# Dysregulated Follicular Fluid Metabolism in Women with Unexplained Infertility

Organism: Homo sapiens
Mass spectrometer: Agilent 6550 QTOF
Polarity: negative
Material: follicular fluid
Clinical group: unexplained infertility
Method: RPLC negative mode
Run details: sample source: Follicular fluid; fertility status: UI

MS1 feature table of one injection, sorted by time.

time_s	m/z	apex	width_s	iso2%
787	699.0138	4.3e3	293	-
787	641.0111	4.2e3	296	-
787	689.0142	4.1e3	303	-
787	681.0104	4.1e3	296	-
787	735.0170	3.9e3	296	-
791	908.6142	8.8e3	90	-
791	457.0017	5.7e3	289	-
791	569.0089	5.3e3	283	-
791	555.0068	5.2e3	288	-
791	493.0021	5.1e3	291	-
791	447.0017	5.0e3	292	-
791	320.9943	4.9e3	276	-
791	611.0113	4.9e3	283	-
791	879.5843	4.9e3	94	-
791	647.0130	4.7e3	285	-
791	621.0104	4.6e3	289	-
791	645.0098	4.6e3	293	-
791	585.0080	4.5e3	293	-
791	679.0137	4.5e3	290	-
791	573.0073	4.5e3	293	-
791	603.0096	4.5e3	293	-
791	661.0127	4.4e3	290	-
791	617.0100	4.4e3	292	-
791	729.0170	4.3e3	289	-
791	687.0141	4.3e3	290	-
791	737.0161	3.9e3	290	-
791	819.0207	3.9e3	289	-
794	909.6148	1.1e4	81	27
794	401.0015	6.8e3	266	-
794	298.9945	6.5e3	112	-
794	491.0008	5.5e3	289	-
794	533.0073	5.4e3	290	-
794	388.9996	5.4e3	270	-
794	421.0023	5.2e3	284	-
794	549.0058	4.9e3	296	-
794	479.0034	4.9e3	270	-
794	601.0112	4.6e3	291	-
794	541.0046	4.6e3	293	-
794	695.0120	4.3e3	290	-
794	663.0123	4.2e3	292	-
794	705.0148	4.1e3	296	-
794	709.0164	3.9e3	292	-
794	703.0157	3.9e3	292	-
797	390.9967	7.6e3	265	-
797	354.9959	6.9e3	265	-
797	430.9971	6.6e3	277	-
797	423.0013	6.5e3	292	-
797	475.0013	5.7e3	288	-
797	537.0069	5.3e3	276	-
797	525.0039	5.3e3	288	-
797	328.9937	5.3e3	292	-
797	579.0094	5.2e3	281	-
797	442.9998	5.2e3	284	-
797	619.0107	4.9e3	285	-
797	507.0036	4.9e3	293	-
797	565.0086	4.9e3	285	-
797	283.0002	4.8e3	78	-
797	643.0116	4.7e3	292	-
797	186.9976	4.4e3	263	-
797	683.0146	4.4e3	292	-
797	593.0099	4.3e3	290	-
797	853.6630	4.1e3	95	-
797	727.0174	4.0e3	293	-
800	907.6115	1.8e4	90	-
800	473.2811	7.2e3	264	-
800	280.9904	6.4e3	84	-
800	501.0047	5.6e3	285	-
800	551.0081	5.2e3	285	-
800	509.0036	4.9e3	282	-
800	527.0061	4.8e3	296	-
800	557.0072	4.7e3	293	-
800	571.0084	4.7e3	293	-
800	499.0035	4.7e3	299	-
800	553.0075	4.7e3	290	-
800	595.0085	4.6e3	291	-
800	503.0032	4.6e3	281	-
800	629.0118	4.6e3	285	-
800	517.0043	4.5e3	293	-
800	701.0156	4.5e3	289	-
800	607.0094	4.5e3	292	-
800	633.0136	4.3e3	290	-
800	733.0175	4.3e3	290	-
800	707.0157	4.2e3	296	-
800	671.0111	4.2e3	293	-
800	693.0149	4.2e3	289	-
800	715.0170	4.0e3	288	-
800	775.0183	3.9e3	288	-
800	757.0177	3.9e3	297	-
805	480.9990	5.3e3	292	-
805	453.0003	5.2e3	289	-
805	583.0100	5.1e3	286	-
805	627.0118	4.7e3	290	-
805	675.0135	4.3e3	299	-
805	677.0144	4.0e3	296	-
805	739.0155	3.9e3	286	-
807	965.5677	6.4e3	78	77
807	405.0009	5.6e3	292	-
807	581.0051	4.8e3	281	-
807	649.0125	4.3e3	293	-
807	591.0091	4.3e3	287	-
811	473.0011	5.8e3	286	-
811	589.0077	5.0e3	293	-
811	224.9960	4.8e3	267	-
811	723.0159	3.9e3	291	-
816	230.9882	6.5e3	97	-
816	364.9973	5.0e3	274	-
816	252.9924	4.9e3	269	-
819	669.0155	4.8e3	293	-
819	577.0104	4.2e3	292	-
822	244.9842	5.2e3	142	-
822	402.9993	5.2e3	290	-
828	449.0002	5.7e3	277	-
828	428.9994	5.6e3	294	-
828	639.0100	4.4e3	273	-
838	166.9931	4.2e3	259	-
844	406.9985	5.8e3	276	-
849	745.0139	3.8e3	299	-
851	374.9960	6.2e3	291	-
851	535.0056	4.5e3	292	-
851	262.9908	4.4e3	28	-
855	202.9938	4.3e3	273	-
855	222.9971	4.1e3	210	-
855	753.0177	3.9e3	293	-
855	245.0005	3.8e3	99	-
859	298.9918	6.3e3	44	-
859	563.0077	4.6e3	297	-
859	270.9815	4.5e3	49	-
859	719.0152	4.2e3	296	-
859	291.0043	4.0e3	35	-
861	298.9958	6.5e3	70	-
861	256.9924	4.0e3	39	-
865	140.9949	4.2e3	269	-
869	314.9932	6.1e3	268	-
872	370.9988	4.9e3	285	-
875	282.9874	6.9e3	114	-
875	290.9933	5.5e3	19	-
882	573.4945	9.0e3	245	-
882	651.0146	4.4e3	293	-
889	302.9904	6.4e3	289	-
892	571.4967	2.4e4	247	-
892	116.9950	1.0e4	269	-
892	396.9977	5.9e3	291	-
892	214.9939	5.1e3	268	-
892	231.0029	4.0e3	47	-
894	230.9879	6.9e3	66	-
894	531.0023	5.2e3	291	-
894	495.0046	4.9e3	292	-
902	483.0043	5.3e3	293	-
903	363.0002	5.9e3	284	-
903	290.9870	5.2e3	37	-
911	278.9904	5.8e3	231	-
914	236.9903	4.5e3	26	-
917	437.0019	5.9e3	291	-
921	267.0062	4.8e3	14	-
924	296.9965	5.4e3	292	-
924	154.8699	4.2e3	131	-
932	463.0036	5.2e3	288	-
932	477.0039	5.0e3	289	-
932	543.0055	4.9e3	293	-
932	312.9984	4.5e3	268	-
941	489.0029	5.3e3	275	-
941	627.5582	4.7e3	245	-
941	713.0147	4.1e3	292	-
945	377.0839	5.5e3	252	-
945	417.0702	4.8e3	224	-
954	245.0009	4.3e3	125	-
958	270.9877	4.4e3	42	-
960	152.8744	4.2e3	98	-
964	246.9970	5.1e3	290	-
967	392.9964	6.0e3	280	-
967	310.9957	4.9e3	290	-
974	599.5279	2.1e4	245	38
977	572.4994	8.6e3	247	-
977	284.9960	5.7e3	274	-
977	262.7825	5.1e3	166	-
977	162.9995	4.6e3	243	-
977	268.7994	4.6e3	162	-
980	424.9998	5.4e3	268	-
980	523.0031	5.4e3	291	-
984	461.0019	5.2e3	289	-
984	539.0055	4.5e3	259	-
984	575.0081	4.4e3	293	-
984	711.0163	4.1e3	288	-
984	264.7799	4.0e3	162	-
987	280.9906	8.1e3	165	-
987	324.9944	7.2e3	263	-
987	340.9951	7.2e3	288	-
987	322.9967	6.9e3	288	-
987	358.9960	6.8e3	265	-
987	380.9952	6.6e3	291	-
987	398.9992	6.3e3	285	-
987	342.9933	6.3e3	270	-
987	236.9925	6.1e3	274	-
987	451.0024	6.1e3	285	-
987	268.9925	6.0e3	262	-
987	290.9940	5.8e3	92	-
987	350.9984	5.8e3	274	-
987	366.9951	5.8e3	266	-
987	338.9985	5.7e3	293	-
987	240.9910	5.5e3	268	-
987	383.0006	5.5e3	267	-
987	414.9992	5.5e3	292	-
987	485.0025	5.4e3	291	-
987	434.9999	5.4e3	293	-
987	587.0090	5.2e3	291	-
987	465.0034	5.1e3	289	-
987	427.0003	5.0e3	290	-
987	445.0022	4.9e3	289	-
987	519.0063	4.8e3	288	-
987	547.0072	4.7e3	293	-
987	529.0053	4.6e3	288	-
987	279.0053	4.4e3	34	-
987	685.0151	4.1e3	289	-
991	265.1470	6.5e4	20	-
991	325.1832	4.7e4	16	6
991	311.1677	4.0e4	19	-
991	339.1987	2.9e4	20	-
991	293.1777	2.7e4	172	-
991	421.2253	2.1e4	51	-
991	242.9866	1.4e4	255	-
991	297.1519	1.3e4	19	-
991	180.9893	1.3e4	242	-
991	192.9892	1.2e4	247	-
991	204.9894	1.2e4	259	-
991	266.9885	1.2e4	263	-
991	309.1725	1.1e4	20	-
991	254.9877	1.1e4	259	-
991	216.9897	1.0e4	263	-
991	230.9885	9.7e3	87	-
991	218.9893	9.5e3	247	-
991	304.9896	9.1e3	263	-
991	170.9873	8.9e3	247	-
991	356.9959	8.5e3	263	-
991	264.9915	8.1e3	263	-
991	228.9911	8.0e3	266	-
991	286.9940	7.8e3	263	-
991	130.9921	7.6e3	187	-
991	298.9953	7.6e3	65	-
991	244.9895	7.3e3	41	-
991	292.9880	7.2e3	259	-
991	368.9972	7.2e3	284	-
991	220.9852	7.1e3	263	-
991	316.9908	7.1e3	259	-
991	418.9999	7.0e3	270	-
991	248.9941	7.0e3	266	-
991	282.9815	7.0e3	26	-
991	372.9989	6.9e3	284	-
991	416.9992	6.8e3	292	-
991	318.9944	6.6e3	265	-
991	306.9952	6.5e3	267	-
991	232.9847	6.5e3	263	-
991	308.9959	6.5e3	266	-
991	413.0008	6.5e3	292	-
991	278.9881	6.5e3	29	-
991	353.1993	6.4e3	26	-
991	336.9955	6.4e3	267	-
991	250.9961	6.4e3	253	-
991	440.9991	6.3e3	289	-
991	326.9951	6.3e3	270	-
991	439.0013	6.3e3	292	-
991	300.9964	6.2e3	263	-
991	408.9971	6.2e3	270	-
991	200.9975	6.1e3	209	-
991	330.9926	6.1e3	293	-
991	455.0022	6.0e3	292	-
991	376.9972	6.0e3	283	-
991	505.0025	6.0e3	289	-
991	332.9949	6.0e3	270	-
991	433.0024	6.0e3	283	-
991	360.9964	5.9e3	267	-
991	196.9856	5.9e3	225	-
991	282.9995	5.9e3	26	-
991	386.9983	5.9e3	289	-
991	276.9935	5.8e3	259	-
991	378.9958	5.8e3	296	-
991	178.9931	5.8e3	263	-
991	334.9952	5.7e3	277	-
991	226.9950	5.7e3	253	-
991	194.9885	5.7e3	159	-
991	348.9967	5.6e3	268	-
991	384.9978	5.6e3	289	-
991	469.0025	5.5e3	292	-
991	394.9982	5.5e3	286	-
991	352.9939	5.4e3	289	-
991	146.9872	5.4e3	247	-
991	487.0042	5.4e3	293	-
991	262.9943	5.4e3	176	-
991	346.9969	5.3e3	286	-
991	294.9921	5.2e3	263	-
991	467.0013	5.2e3	292	-
991	272.9965	5.1e3	270	-
991	274.9949	5.1e3	265	-
991	154.9921	5.0e3	262	-
991	260.9951	4.9e3	263	-
991	337.2036	4.9e3	54	-
991	344.9962	4.8e3	268	-
991	465.3038	4.8e3	26	-
991	497.0051	4.7e3	296	-
991	258.9947	4.6e3	266	-
991	270.9823	4.6e3	40	-
991	168.9907	4.6e3	122	-
991	288.9986	4.3e3	271	-
991	142.9921	4.3e3	253	-
991	233.0014	4.1e3	197	-
991	208.9845	4.1e3	259	-
991	222.9975	4.1e3	57	-
995	128.8914	4.8e4	102	104
995	132.8856	2.1e4	129	-
995	155.9102	1.6e4	12	-
995	153.8678	1.6e4	62	-
995	157.9074	1.3e4	12	-
995	155.8650	1.0e4	82	-
995	110.9752	6.6e3	19	-
1000	197.8074	4.5e5	42	-
1000	195.8104	3.7e5	43	-
1000	160.8412	1.9e5	66	102
1000	199.8042	1.9e5	45	-
1000	144.8690	9.3e4	168	-
1000	146.8660	8.4e4	174	-
1000	164.8358	6.4e4	132	-
1000	201.8008	3.5e4	52	-
1000	148.8628	2.6e4	174	-
1000	134.8933	2.0e4	94	31
1000	193.8142	1.8e4	45	-
1000	166.8340	1.2e4	179	-
1000	256.7659	1.2e4	33	-
1000	158.8455	9.6e3	72	-
1000	258.7627	9.3e3	21	-
1000	198.8072	7.9e3	35	-
1000	196.8102	6.7e3	41	-
1000	254.7687	6.7e3	50	-
1000	229.8811	5.3e3	15	-
1000	150.8597	4.0e3	187	-
1003	172.8371	3.6e4	22	88
1003	170.8324	2.9e4	35	-
1003	168.8349	1.9e4	32	-
1003	176.8342	9.9e3	27	-
1007	159.8443	6.4e3	149	-
1008	792.5304	1.1e4	278	-
1008	816.5301	7.5e3	281	-
1011	737.5348	8.9e3	22	41
1017	558.3298	9.4e3	19	33
1017	156.8945	9.2e3	47	-
1017	508.3390	4.7e3	15	-
1017	578.3002	3.9e3	18	43
1018	556.3107	4.6e3	15	-
1019	530.3007	3.1e4	15	34
1019	480.3083	2.0e4	15	6
1019	154.8974	1.4e4	51	-
1019	554.3002	4.8e3	17	-
1036	132.8674	3.8e3	44	-
1038	134.8645	4.4e3	40	-
1046	150.8858	1.3e4	17	-
1047	152.8827	1.1e4	16	-
1047	134.9161	4.1e3	36	-
1049	142.9481	4.4e3	34	-
1053	132.9199	6.0e3	37	-
1054	174.9203	4.6e3	40	-
1056	192.9304	5.5e3	34	-
1061	156.9541	7.5e3	41	-
